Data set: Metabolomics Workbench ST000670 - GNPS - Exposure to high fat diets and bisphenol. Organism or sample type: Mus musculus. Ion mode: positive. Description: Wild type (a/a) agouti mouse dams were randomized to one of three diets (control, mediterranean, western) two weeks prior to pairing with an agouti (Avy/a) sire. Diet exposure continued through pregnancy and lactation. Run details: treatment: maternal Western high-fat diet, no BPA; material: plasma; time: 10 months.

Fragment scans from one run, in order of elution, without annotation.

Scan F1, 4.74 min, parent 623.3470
215.144:3% | 216.146:3% | 223.052:11% | 224.055:10% | 225.057:4% | 271.206:6% | 272.209:8% | 273.212:5% | 279.116:8% | 280.118:11% | 281.121:7% | 335.178:7% | 336.182:11% | 337.185:10% | 398.067:3% | 399.067:3% | 434.157:4% | 435.164:3% | 453.124:5% | 454.127:16% | 455.130:20% | 509.185:7% | 510.191:48% | 511.194:100% | 566.253:20% | 567.257:90% | 621.324:3%

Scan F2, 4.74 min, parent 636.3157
223.053:8% | 224.054:6% | 225.059:2% | 271.207:2% | 272.209:3% | 279.114:4% | 280.118:4% | 281.122:3% | 335.177:2% | 398.071:2% | 399.072:2% | 434.158:3% | 435.163:4% | 454.126:9% | 455.127:11% | 509.188:3% | 510.189:16% | 511.192:35% | 566.260:5% | 567.256:18% | 621.322:5% | 623.319:100%

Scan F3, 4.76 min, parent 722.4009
102.128:36% | 509.187:6% | 565.249:5% | 621.312:100% | 679.364:29%

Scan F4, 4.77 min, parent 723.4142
102.128:32% | 103.131:5% | 335.177:2% | 433.154:3% | 453.123:2% | 509.185:10% | 510.190:5% | 565.249:6% | 566.253:5% | 621.311:79% | 622.315:100%

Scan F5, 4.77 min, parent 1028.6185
391.285:2% | 509.186:4% | 565.248:7% | 621.311:100% | 622.314:24% | 638.338:35% | 723.431:25% | 1028.617:9%

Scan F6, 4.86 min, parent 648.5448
159.117:3% | 253.195:8% | 254.201:12% | 255.203:6% | 271.208:6% | 272.210:8% | 273.212:4% | 307.244:4% | 308.245:6% | 309.249:5% | 325.254:3% | 326.257:6% | 327.262:5% | 335.237:6% | 336.241:13% | 337.245:9% | 342.253:4% | 353.249:32% | 354.252:64% | 355.255:49% | 371.259:39% | 372.263:94% | 373.266:74% | 389.270:43% | 390.273:100% | 391.276:90% | 453.128:3% | 454.127:6% | 510.191:19% | 566.252:30% | 566.457:73% | 588.400:4% | 613.512:13% | 626.315:3% | 631.521:18% | 648.548:84%

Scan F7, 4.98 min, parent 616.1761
133.108:1% | 325.311:6% | 391.275:1% | 413.262:1% | 436.337:1% | 440.420:1% | 458.419:33% | 458.461:1% | 478.388:14% | 478.429:1% | 478.443:3% | 498.146:1% | 557.167:9% | 614.190:1% | 614.222:1% | 616.177:100%

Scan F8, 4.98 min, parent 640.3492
458.423:7% | 478.386:2% | 510.189:3% | 511.193:6% | 537.244:2% | 557.167:14% | 566.253:3% | 567.255:10% | 593.312:2% | 616.177:66% | 622.318:5% | 623.318:100% | 640.343:12%

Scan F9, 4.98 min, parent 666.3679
271.205:1% | 279.110:1% | 335.178:1% | 453.129:1% | 458.422:1% | 478.392:1% | 509.187:3% | 510.187:2% | 511.189:3% | 537.242:1% | 557.167:3% | 565.244:3% | 566.249:1% | 567.255:6% | 593.302:1% | 616.179:11% | 619.341:1% | 621.312:41% | 622.311:2% | 623.316:41% | 640.345:5% | 664.265:1% | 666.371:100%

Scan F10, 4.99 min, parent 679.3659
59.062:16% | 509.184:3% | 511.194:1% | 565.248:3% | 567.253:1% | 616.176:2% | 619.195:1% | 621.311:29% | 623.316:10% | 640.354:2% | 666.369:45% | 679.364:100%

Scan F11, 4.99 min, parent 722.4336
102.128:11% | 617.173:3% | 621.312:6% | 623.329:2% | 666.374:7% | 679.364:33% | 708.418:100% | 722.432:33%

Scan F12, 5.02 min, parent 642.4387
105.069:4% | 223.051:2% | 279.112:2% | 335.175:2% | 385.294:3% | 453.123:5% | 479.178:2% | 505.352:4% | 509.184:20% | 535.236:3% | 565.246:24% | 621.311:100% | 625.327:3% | 625.410:48% | 638.336:7% | 642.438:23%

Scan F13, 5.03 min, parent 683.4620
59.061:9% | 337.201:1% | 385.295:3% | 413.276:2% | 494.410:2% | 503.352:1% | 505.355:4% | 509.192:1% | 510.180:1% | 511.190:1% | 519.330:2% | 542.429:2% | 566.261:2% | 567.259:2% | 581.311:2% | 610.278:4% | 616.164:2% | 621.312:9% | 622.311:3% | 623.214:1% | 623.320:18% | 623.450:2% | 624.342:2% | 625.321:3% | 625.408:50% | 625.445:4% | 640.370:1% | 641.203:2% | 641.324:1% | 642.235:1% | 642.436:25% | 642.477:5% | 643.290:38% | 666.353:3% | 681.340:3% | 683.463:100%

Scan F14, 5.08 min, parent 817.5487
163.111:6% | 179.106:11% | 184.073:1% | 219.173:29% | 235.168:1% | 308.125:2% | 346.177:2% | 364.186:5% | 453.121:1% | 470.230:11% | 509.187:3% | 519.334:1% | 526.292:9% | 561.347:1% | 565.248:2% | 576.271:3% | 582.355:6% | 621.310:12% | 632.334:11% | 688.397:36% | 744.460:19% | 800.524:17% | 817.552:100%

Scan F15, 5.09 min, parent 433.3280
71.087:33% | 85.102:6% | 85.121:7% | 88.111:2% | 121.028:4% | 127.148:3% | 141.160:2% | 147.026:3% | 149.023:47% | 178.961:5% | 195.187:4% | 209.083:4% | 275.175:4% | 289.168:4% | 292.982:9% | 307.184:3% | 359.320:8% | 376.325:3% | 376.354:100% | 376.381:3% | 416.260:7% | 433.332:59%

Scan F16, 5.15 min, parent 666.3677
174.149:4% | 271.203:2% | 325.310:9% | 433.151:2% | 453.122:2% | 458.420:58% | 509.185:7% | 565.243:6% | 608.464:3% | 621.310:75% | 666.368:100%

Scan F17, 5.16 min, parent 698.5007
119.085:3% | 184.072:44% | 385.295:6% | 501.358:2% | 514.461:4% | 515.462:21% | 519.366:5% | 616.175:4% | 638.452:4% | 639.454:35% | 653.443:5% | 656.169:11% | 657.533:3% | 675.419:3% | 675.544:100%

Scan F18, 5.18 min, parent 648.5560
159.116:2% | 213.164:2% | 223.052:5% | 271.204:3% | 279.113:4% | 319.241:4% | 335.177:5% | 337.253:9% | 355.263:58% | 373.274:63% | 391.285:74% | 397.059:2% | 453.121:9% | 509.185:27% | 565.250:18% | 613.520:3% | 621.313:100% | 631.532:6% | 638.336:12% | 648.554:22%

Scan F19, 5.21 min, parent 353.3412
69.072:10% | 86.096:3% | 270.148:2% | 350.186:4% | 350.341:100%

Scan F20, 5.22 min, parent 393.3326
121.028:2% | 149.023:100% | 150.025:11% | 151.027:6% | 167.035:8% | 209.083:2% | 279.158:4% | 373.272:3% | 391.284:17% | 393.335:12%

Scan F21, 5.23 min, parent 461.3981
147.113:3% | 177.093:3% | 229.000:3% | 301.142:8% | 391.318:2% | 399.332:2% | 401.213:2% | 413.266:100% | 417.160:20% | 429.369:5% | 461.401:20%

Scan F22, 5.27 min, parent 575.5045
327.196:3% | 383.332:11% | 453.384:2% | 512.305:3% | 512.344:7% | 512.417:10% | 512.466:77% | 575.502:100%

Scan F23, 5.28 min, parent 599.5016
119.085:2% | 203.178:1% | 239.234:4% | 313.274:13% | 512.340:2% | 512.421:2% | 512.470:12% | 575.325:2% | 575.379:2% | 575.412:2% | 575.464:10% | 575.504:54% | 575.554:1% | 581.437:2% | 599.503:100%

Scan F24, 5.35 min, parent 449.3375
59.062:100% | 149.023:45% | 167.034:7% | 167.048:3% | 261.146:5% | 270.314:6% | 279.156:7% | 370.261:2% | 391.285:38% | 391.320:5% | 419.164:10% | 419.314:3% | 436.341:54% | 449.337:28%

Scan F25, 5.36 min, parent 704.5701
124.996:1% | 144.057:1% | 159.018:2% | 159.080:8% | 163.109:1% | 184.073:28% | 185.076:9% | 185.101:1% | 186.077:8% | 187.080:2% | 215.081:2% | 408.277:1% | 436.351:1% | 449.336:1% | 475.292:1% | 492.321:1% | 492.401:2% | 492.437:1% | 519.205:5% | 523.259:32% | 575.261:2% | 616.182:1% | 631.320:2% | 631.346:2% | 632.351:1% | 686.561:2% | 704.569:100%

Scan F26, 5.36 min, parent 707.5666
184.072:32% | 185.076:13% | 186.078:11% | 419.235:2% | 518.499:3% | 523.259:21% | 524.499:13% | 524.528:3% | 616.173:4% | 621.335:3% | 631.307:2% | 648.486:10% | 648.516:4% | 703.558:2% | 704.518:5% | 704.567:100% | 707.563:75%

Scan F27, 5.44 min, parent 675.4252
119.085:3% | 184.073:5% | 385.294:3% | 519.364:3% | 615.189:2% | 616.176:6% | 617.178:2% | 653.440:80% | 670.470:24% | 675.422:100%

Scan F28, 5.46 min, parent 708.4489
88.112:7% | 184.073:41% | 621.344:5% | 683.550:3% | 701.559:100% | 708.448:35%

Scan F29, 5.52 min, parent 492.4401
57.073:2% | 60.081:2% | 71.086:4% | 85.101:5% | 101.072:2% | 102.128:32% | 141.165:3% | 149.022:10% | 149.039:2% | 163.112:3% | 165.092:17% | 205.119:3% | 221.149:2% | 233.152:2% | 289.178:6% | 307.187:2% | 363.166:11% | 363.177:7% | 391.279:3% | 419.233:6% | 429.374:100% | 431.348:3% | 431.382:22% | 431.462:3% | 433.348:2% | 447.345:44% | 461.393:7% | 475.295:14% | 478.382:34% | 490.821:3% | 492.439:94%

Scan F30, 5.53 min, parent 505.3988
59.062:59% | 149.022:9% | 163.113:3% | 165.090:6% | 251.045:8% | 289.178:6% | 307.110:10% | 363.175:19% | 370.270:3% | 370.767:3% | 383.379:3% | 391.275:5% | 403.126:3% | 411.359:8% | 419.234:12% | 429.116:3% | 429.373:100% | 429.405:10% | 431.377:14% | 447.347:34% | 461.416:2% | 470.373:2% | 475.293:12% | 478.239:4% | 478.394:16% | 488.369:10% | 492.232:6% | 492.320:9% | 492.397:34% | 492.433:83% | 494.058:3% | 503.857:2% | 505.400:28%

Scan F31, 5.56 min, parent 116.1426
57.071:3% | 58.067:14% | 60.083:1% | 71.992:2% | 72.079:8% | 74.098:27% | 74.108:5% | 116.143:100%

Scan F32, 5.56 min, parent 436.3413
71.085:4% | 113.131:3% | 121.024:2% | 149.023:100% | 159.111:3% | 167.032:17% | 261.150:6% | 279.157:15% | 365.315:4% | 366.366:7% | 383.230:3% | 383.331:73% | 391.284:61% | 436.341:81%

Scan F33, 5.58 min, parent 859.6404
184.073:4% | 413.266:43% | 469.331:8% | 469.364:4% | 643.471:22% | 717.445:2% | 767.461:20% | 776.512:3% | 778.535:26% | 808.583:18% | 826.535:100% | 826.598:11% | 859.637:10%

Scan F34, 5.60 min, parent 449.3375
59.062:99% | 149.023:5% | 270.279:2% | 270.314:100% | 270.339:3% | 431.385:3%

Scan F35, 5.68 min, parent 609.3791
59.062:22% | 307.111:2% | 327.076:31% | 383.140:40% | 410.318:2% | 439.203:72% | 495.265:39% | 551.329:56% | 551.513:2% | 609.381:100%

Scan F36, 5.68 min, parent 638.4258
88.112:29% | 184.073:2% | 215.142:3% | 223.050:4% | 241.195:2% | 271.204:4% | 279.117:3% | 327.079:11% | 335.178:3% | 383.118:2% | 383.144:10% | 397.071:3% | 439.205:23% | 453.122:2% | 495.266:22% | 509.181:18% | 551.329:24% | 551.500:2% | 565.234:6% | 565.267:5% | 609.379:68% | 609.469:13% | 609.526:2% | 609.556:4% | 621.310:79% | 638.431:100%

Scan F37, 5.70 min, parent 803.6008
219.174:100% | 220.178:75% | 221.180:19% | 620.473:3% | 730.469:4% | 744.463:3% | 786.534:29% | 801.552:2%

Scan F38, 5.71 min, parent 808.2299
184.073:17% | 219.173:3% | 220.177:3% | 805.556:100% | 806.508:3%

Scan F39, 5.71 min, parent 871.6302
88.076:3% | 88.112:13% | 184.073:3% | 805.553:7% | 807.509:12% | 808.514:100%

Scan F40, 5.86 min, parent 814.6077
184.073:14% | 595.470:2% | 719.462:3% | 756.556:100% | 778.538:14% | 814.606:20%
